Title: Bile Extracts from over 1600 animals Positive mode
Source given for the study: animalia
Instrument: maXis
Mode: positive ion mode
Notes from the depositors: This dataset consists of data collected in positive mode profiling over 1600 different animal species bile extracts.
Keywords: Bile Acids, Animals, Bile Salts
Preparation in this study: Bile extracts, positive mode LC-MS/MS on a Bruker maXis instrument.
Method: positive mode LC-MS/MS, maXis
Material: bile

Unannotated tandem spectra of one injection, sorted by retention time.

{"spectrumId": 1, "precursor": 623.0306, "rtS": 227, "MZ": [245.9371,267.9426,269.9380,287.9474,289.9404,290.9300,291.9373,329.9565,331.9556,333.9497,351.9602,353.9565,371.9691,373.9664,393.9702,395.9698,413.9757,415.9703,416.9566,455.9853,457.9840,475.9940,477.9912,478.9903,540.0069,541.0114,558.0170,623.0317], "intensity": [0.04,0.05,0.04,0.05,0.08,0.03,0.06,0.06,0.15,0.04,0.09,0.05,0.04,0.06,0.26,0.05,0.15,0.15,0.04,0.19,0.08,0.25,0.40,0.06,1.00,0.15,0.34,0.93]}

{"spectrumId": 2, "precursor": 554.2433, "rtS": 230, "MZ": [95.0748,97.0312,148.0027,162.0531,177.1116,178.0661,184.0693,185.1545,197.1236,199.1408,237.9796,245.1858,269.1991,277.0981,375.1649,411.2573,429.2411,429.2643,477.3182,500.2208,518.1906,518.2335,519.2259,536.2429,537.2353,551.2031,552.3242,554.2446], "intensity": [0.05,0.07,0.12,0.05,0.10,0.07,0.21,0.08,0.06,0.05,0.06,0.05,0.05,0.07,0.05,0.07,0.08,0.11,0.06,0.11,0.07,0.07,0.09,0.13,0.11,0.08,0.09,1.00]}

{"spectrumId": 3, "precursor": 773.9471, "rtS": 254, "MZ": [319.2419,337.2517,338.2552,462.2652,463.2687,464.2679,480.2762,481.2791,482.2776,498.2865,499.2906,500.2899,516.2986,517.2991], "intensity": [0.03,0.16,0.04,1.00,0.29,0.08,0.42,0.13,0.03,0.27,0.08,0.03,0.10,0.03]}

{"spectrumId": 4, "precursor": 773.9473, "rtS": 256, "MZ": [319.2404,337.2511,338.2531,462.2653,463.2692,464.2667,465.2704,480.2759,481.2794,482.2779,498.2867,499.2914,500.2869,516.2982,517.3000], "intensity": [0.03,0.15,0.04,1.00,0.30,0.08,0.02,0.42,0.13,0.04,0.28,0.09,0.03,0.11,0.03]}

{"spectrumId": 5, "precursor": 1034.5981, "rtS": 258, "MZ": [319.2398,337.2513,338.2545,462.2660,463.2698,464.2675,465.2691,480.2759,481.2798,482.2784,498.2873,499.2888,500.2880,516.2980,517.3000,1031.5928,1032.5959], "intensity": [0.02,0.13,0.04,1.00,0.33,0.10,0.02,0.69,0.24,0.07,0.34,0.11,0.04,0.14,0.05,0.04,0.02]}

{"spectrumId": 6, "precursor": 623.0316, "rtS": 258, "MZ": [125.9908,269.9366,287.9479,289.9418,290.9274,291.9416,311.9470,331.9544,333.9500,351.9612,353.9543,373.9615,391.9713,393.9697,395.9649,411.9807,413.9761,415.9727,455.9863,457.9853,475.9934,477.9887,478.9843,540.0069,541.0115,558.0169,559.0182,623.0337], "intensity": [0.04,0.04,0.04,0.07,0.05,0.04,0.04,0.11,0.04,0.09,0.06,0.05,0.03,0.23,0.04,0.03,0.15,0.14,0.20,0.07,0.22,0.34,0.04,1.00,0.12,0.33,0.04,0.90]}

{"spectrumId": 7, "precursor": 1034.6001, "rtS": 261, "MZ": [337.2511,462.2655,463.2693,464.2660,480.2760,481.2800,482.2759,483.2783,498.2874,499.2886,516.2976,517.2986], "intensity": [0.04,0.24,0.08,0.02,1.00,0.33,0.10,0.02,0.17,0.05,0.07,0.02]}

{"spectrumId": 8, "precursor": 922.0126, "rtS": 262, "MZ": [126.0117,147.1153,201.1669,216.1861,224.0531,250.1198,255.2045,302.0660,304.9641,338.2479,405.2620,462.2336,462.2668,480.1819,480.2740,481.2918,482.2693,677.9968,789.8714,789.9223,789.9981,790.9944,922.0169], "intensity": [0.02,0.02,0.02,0.01,0.01,0.01,0.01,0.03,0.01,0.01,0.03,0.01,0.02,0.02,0.17,0.04,0.02,0.01,0.01,0.01,0.05,0.01,1.00]}

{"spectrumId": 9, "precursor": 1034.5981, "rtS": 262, "MZ": [337.2524,462.2652,463.2684,464.2669,480.2756,481.2790,482.2783,483.2779,498.2864,499.2874,516.2977,517.2993], "intensity": [0.04,0.25,0.08,0.02,1.00,0.32,0.10,0.02,0.16,0.05,0.07,0.02]}

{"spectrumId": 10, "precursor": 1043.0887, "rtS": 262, "MZ": [462.2677,463.2631,480.2750,481.2827,482.2261,482.2807,498.2841,499.2274,499.2846,500.2526,500.2953,516.3011,517.2980,518.3129,520.2664,521.2609,538.2767,539.2801,540.2027,540.2804,1013.5816,1031.5914,1032.5841], "intensity": [0.14,0.04,1.00,0.30,0.03,0.09,0.46,0.02,0.10,0.03,0.02,0.33,0.12,0.05,0.06,0.02,0.88,0.22,0.02,0.10,0.02,0.07,0.04]}

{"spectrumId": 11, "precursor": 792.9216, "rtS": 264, "MZ": [149.1351,161.1371,189.1647,224.0334,309.1961,337.2218,337.2689,462.2537,463.2718,480.2780,481.2835,482.2845,483.2906,498.2880,499.2887,500.2224,502.2199,502.2643,518.2275,519.2280,520.2321,520.2762,521.2604,538.2859,539.2806,554.2266,554.2584,560.2568], "intensity": [0.04,0.08,0.04,0.05,0.04,0.05,0.06,0.26,0.10,1.00,0.33,0.09,0.04,0.07,0.04,0.09,0.06,0.05,0.11,0.06,0.06,0.23,0.04,0.43,0.17,0.04,0.06,0.07]}

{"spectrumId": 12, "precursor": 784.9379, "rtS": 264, "MZ": [148.0063,161.1353,175.1497,184.0674,337.2509,338.2372,413.2722,462.2657,463.2647,464.1985,464.2838,480.1916,480.2767,481.2258,481.2828,482.2758,498.2967,499.2986,502.2455,502.2687,516.2894,517.3130,520.2681,521.2781,538.2828,539.2861,540.2817,541.2974], "intensity": [0.07,0.04,0.05,0.04,0.11,0.03,0.05,0.39,0.11,0.04,0.04,0.07,1.00,0.07,0.31,0.05,0.20,0.04,0.08,0.11,0.09,0.06,0.36,0.07,0.65,0.27,0.13,0.08]}

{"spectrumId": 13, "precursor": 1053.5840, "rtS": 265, "MZ": [353.2349,462.2686,480.2725,481.2719,482.2654,498.2931,499.2776,502.2582,516.2979,516.3375,517.3023,520.2653,521.2474,522.2705,523.2888,533.3286,536.2653,538.1510,538.2798,539.2744,540.2827,541.2566,542.2054,542.2567,556.3009,560.2547,1033.5624,1053.5757], "intensity": [0.03,0.02,0.16,0.08,0.03,0.11,0.03,0.04,0.05,0.03,0.04,0.13,0.04,0.02,0.02,0.03,0.03,0.05,1.00,0.21,0.15,0.03,0.03,0.03,0.02,0.06,0.02,0.09]}

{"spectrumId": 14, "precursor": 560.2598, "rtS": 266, "MZ": [119.0492,121.0264,123.0688,127.0238,142.0900,146.1051,181.0510,184.0704,197.9847,219.1298,222.1150,242.0038,258.0941,293.1867,327.2701,346.1259,370.2256,426.2441,506.2368,524.2169,525.2500,536.2429,541.2114,554.2421,557.2518,558.1865,558.2288,560.2636], "intensity": [0.03,0.03,0.03,0.02,0.03,0.03,0.04,0.07,0.03,0.02,0.03,0.03,0.02,0.03,0.02,0.03,0.03,0.02,0.05,0.03,0.04,0.04,0.04,0.05,0.04,0.03,0.09,1.00]}

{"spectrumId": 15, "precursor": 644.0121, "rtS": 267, "MZ": [167.0701,192.0717,224.0428,238.1233,273.1658,295.1218,311.1368,312.1830,317.0790,333.1163,333.2435,353.2310,383.1285,407.2341,444.1198,480.2818,505.8928,538.2859,554.2429,555.2045,555.2465,556.2571,564.4279,572.2572,574.2389,644.0032], "intensity": [0.05,0.06,0.06,0.05,0.07,0.06,0.08,0.07,0.07,0.05,0.06,0.09,0.05,0.05,0.05,0.08,0.06,0.07,1.00,0.10,0.29,0.08,0.05,0.22,0.06,0.06]}

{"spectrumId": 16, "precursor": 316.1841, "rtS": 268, "MZ": [95.0529,111.0773,121.0967,125.0937,126.1285,139.1153,142.1465,147.0742,149.0630,171.1158,172.1252,205.0694,213.1597,219.0498,223.1471,255.2034,259.0685,296.1372,316.1828], "intensity": [0.06,0.05,0.04,0.07,0.04,0.04,0.05,0.04,0.10,0.05,0.04,0.04,0.04,0.04,0.05,0.06,0.07,0.04,1.00]}

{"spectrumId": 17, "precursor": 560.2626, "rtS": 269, "MZ": [142.9411,169.9896,173.0931,184.0609,184.1216,209.1157,253.1593,267.1595,316.1904,320.2639,358.2277,374.0626,524.2502,542.2553,554.2549,555.2343,557.2334,558.1640,558.2371,560.2647], "intensity": [0.03,0.02,0.03,0.03,0.03,0.02,0.03,0.03,0.08,0.02,0.02,0.02,0.03,0.03,0.03,0.03,0.03,0.03,0.03,1.00]}

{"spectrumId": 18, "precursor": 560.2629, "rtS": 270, "MZ": [131.0841,139.0598,152.0762,167.1053,179.1102,189.1640,208.1342,213.0424,213.1194,267.1559,316.1860,317.1863,337.2510,391.2174,554.2844,556.2296,557.2243,558.2350,558.3539,560.2621], "intensity": [0.03,0.03,0.03,0.03,0.03,0.05,0.03,0.03,0.04,0.03,0.17,0.05,0.04,0.03,0.03,0.03,0.03,0.10,0.03,1.00]}

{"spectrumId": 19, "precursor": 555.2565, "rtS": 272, "MZ": [104.1069,135.0836,145.1018,148.0025,184.0723,186.0824,199.9569,230.1968,269.1426,300.1133,316.1878,328.9805,337.2355,395.2514,413.2808,457.3184,458.3259,475.2552,475.3396,476.3369,504.2664,530.2496,536.1960,536.2408,537.2062,537.2418,553.2303,553.2763], "intensity": [0.05,0.05,0.05,0.04,1.00,0.05,0.05,0.05,0.04,0.05,0.05,0.04,0.05,0.04,0.04,0.06,0.07,0.08,0.09,0.07,0.06,0.04,0.08,0.17,0.07,0.08,0.06,0.06]}

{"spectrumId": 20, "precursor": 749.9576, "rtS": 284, "MZ": [126.0210,135.1199,161.1377,201.1701,339.2671,340.2808,382.2092,421.2370,464.2824,465.2842,466.2838,467.2693,467.2997,482.2939,483.3055,500.2964,501.3041,523.2820,538.2419], "intensity": [0.02,0.02,0.03,0.05,0.08,0.03,0.02,0.02,1.00,0.31,0.10,0.02,0.04,0.11,0.06,0.03,0.02,0.02,0.04]}

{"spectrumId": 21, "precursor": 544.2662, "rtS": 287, "MZ": [103.0515,104.1069,109.1067,119.0864,184.0741,211.1440,227.1149,242.0087,244.0143,291.1904,297.2558,339.2261,339.2646,413.2599,461.3159,508.2479,518.2023,524.2057,526.1842,526.2672,527.2487,527.2838,538.2477,539.2705,541.1937,541.2651,542.2436,544.2694], "intensity": [0.02,0.03,0.02,0.03,0.09,0.02,0.02,0.04,0.02,0.03,0.02,0.04,0.05,0.03,0.03,0.07,0.07,0.04,0.03,0.09,0.05,0.04,0.06,0.03,0.02,0.03,0.07,1.00]}

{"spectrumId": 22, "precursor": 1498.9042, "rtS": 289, "MZ": [464.2781,465.2836,466.2508,482.2215,482.2919,483.2826,484.2701,484.3021,500.3041,501.1805,501.3074,502.2967,522.2827,999.6046,1000.6041,1001.6040,1002.5975], "intensity": [0.37,0.12,0.03,0.05,0.33,0.09,0.02,0.02,1.00,0.02,0.29,0.07,0.04,0.42,0.27,0.12,0.06]}

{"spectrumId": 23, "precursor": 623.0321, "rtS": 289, "MZ": [125.9906,269.9332,287.9445,289.9445,290.9288,329.9549,331.9520,333.9518,349.9666,351.9557,353.9618,373.9673,391.9730,393.9695,395.9630,413.9774,415.9691,416.9583,455.9852,457.9807,475.9937,477.9886,478.9752,540.0068,541.0083,558.0164,559.0167,623.0308], "intensity": [0.06,0.05,0.06,0.07,0.05,0.05,0.16,0.05,0.04,0.10,0.06,0.04,0.05,0.27,0.05,0.16,0.15,0.04,0.21,0.08,0.25,0.42,0.04,1.00,0.13,0.37,0.06,0.85]}

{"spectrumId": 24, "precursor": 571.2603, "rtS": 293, "MZ": [159.1191,184.0731,255.2176,437.2690,439.2780,439.3197,457.3330,458.3249,473.2711,473.3077,475.2395,475.2892,475.3408,476.2940,476.3327,477.3332,491.3138,517.2238,517.2662,535.2418,536.2547,537.2328,553.2512,554.2581,555.2153,555.2500,556.2423,571.2614], "intensity": [0.01,0.02,0.01,0.01,0.01,0.04,0.07,0.02,0.01,0.01,0.02,0.04,0.16,0.01,0.03,0.01,0.02,0.02,0.01,0.03,0.01,0.01,0.15,0.06,0.01,0.01,0.01,1.00]}

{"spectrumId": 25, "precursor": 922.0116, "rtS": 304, "MZ": [140.0661,184.0744,222.8877,356.2956,416.3167,417.3406,418.2949,531.3561,534.3024,542.3345,559.2426,592.2339,621.5746,789.9995,823.1055,922.0115], "intensity": [0.03,0.06,0.03,0.05,0.03,0.04,0.03,0.03,0.03,0.03,0.03,0.03,0.04,0.04,0.03,1.00]}

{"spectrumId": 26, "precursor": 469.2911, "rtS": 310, "MZ": [145.1039,147.1132,176.1456,184.0778,188.1557,189.1726,199.1511,203.1227,213.1530,215.1718,225.1146,229.1653,243.2106,253.1906,255.2171,267.1250,281.1345,288.1248,295.2299,351.2989,352.3077,357.2540,369.3181,414.3297,423.2244,441.2411,449.2623,450.2811], "intensity": [0.27,0.21,0.26,0.39,0.20,0.20,0.37,0.35,0.40,0.27,0.23,0.29,0.35,0.46,0.32,0.20,0.27,0.24,0.27,1.00,0.70,0.20,0.46,0.20,0.21,0.24,0.25,0.27]}

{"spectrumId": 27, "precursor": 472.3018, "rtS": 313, "MZ": [99.0423,136.1281,159.1068,175.1096,200.1227,203.1839,211.0872,215.1421,241.1870,251.0042,252.0616,255.1874,330.2092,332.2404,336.1574,336.2894,351.1810,397.2617,454.2464,454.2954,456.3358,469.2196,470.2493,472.3064], "intensity": [0.10,0.06,0.11,0.06,0.06,0.05,0.09,0.06,0.06,0.06,0.06,0.06,0.06,0.06,0.06,0.08,0.06,0.09,0.06,0.20,0.12,0.12,0.09,1.00]}

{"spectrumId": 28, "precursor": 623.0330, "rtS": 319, "MZ": [125.9907,245.9363,269.9336,287.9434,289.9412,290.9253,311.9471,329.9583,331.9533,333.9466,351.9601,353.9510,371.9701,373.9620,393.9697,395.9733,413.9786,415.9709,455.9862,457.9746,475.9975,477.9896,478.9824,540.0061,541.0086,558.0189,559.0156,623.0326], "intensity": [0.04,0.05,0.05,0.06,0.08,0.05,0.04,0.06,0.12,0.04,0.10,0.07,0.05,0.04,0.24,0.04,0.13,0.16,0.20,0.05,0.23,0.45,0.04,1.00,0.11,0.29,0.05,0.93]}

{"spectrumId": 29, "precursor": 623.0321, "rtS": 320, "MZ": [125.9902,287.9498,289.9455,290.9221,291.9383,311.9480,331.9558,333.9498,351.9578,352.9463,373.9604,393.9715,395.9657,413.9781,415.9762,455.9840,457.9889,475.9925,476.9959,477.9885,478.9940,539.8721,540.0040,541.0063,557.9102,558.0174,559.0170,623.0334], "intensity": [0.05,0.04,0.06,0.04,0.05,0.04,0.11,0.05,0.10,0.05,0.05,0.30,0.06,0.15,0.14,0.23,0.07,0.26,0.05,0.44,0.04,0.05,1.00,0.12,0.04,0.29,0.04,0.92]}

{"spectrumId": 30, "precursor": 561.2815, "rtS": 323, "MZ": [104.1058,135.0771,135.1197,142.9383,146.1042,150.0793,160.9504,184.0717,203.1909,213.1135,220.9555,227.1252,253.1956,277.0966,282.2820,285.1357,303.1631,351.3295,367.3355,385.3439,441.3393,459.3507,522.2672,526.2872,528.2673,528.3116,559.2413,561.2802], "intensity": [0.07,0.04,0.03,1.00,0.04,0.03,0.10,0.24,0.03,0.05,0.03,0.03,0.04,0.05,0.05,0.06,0.04,0.03,0.06,0.04,0.12,0.03,0.05,0.05,0.04,0.06,0.04,0.40]}
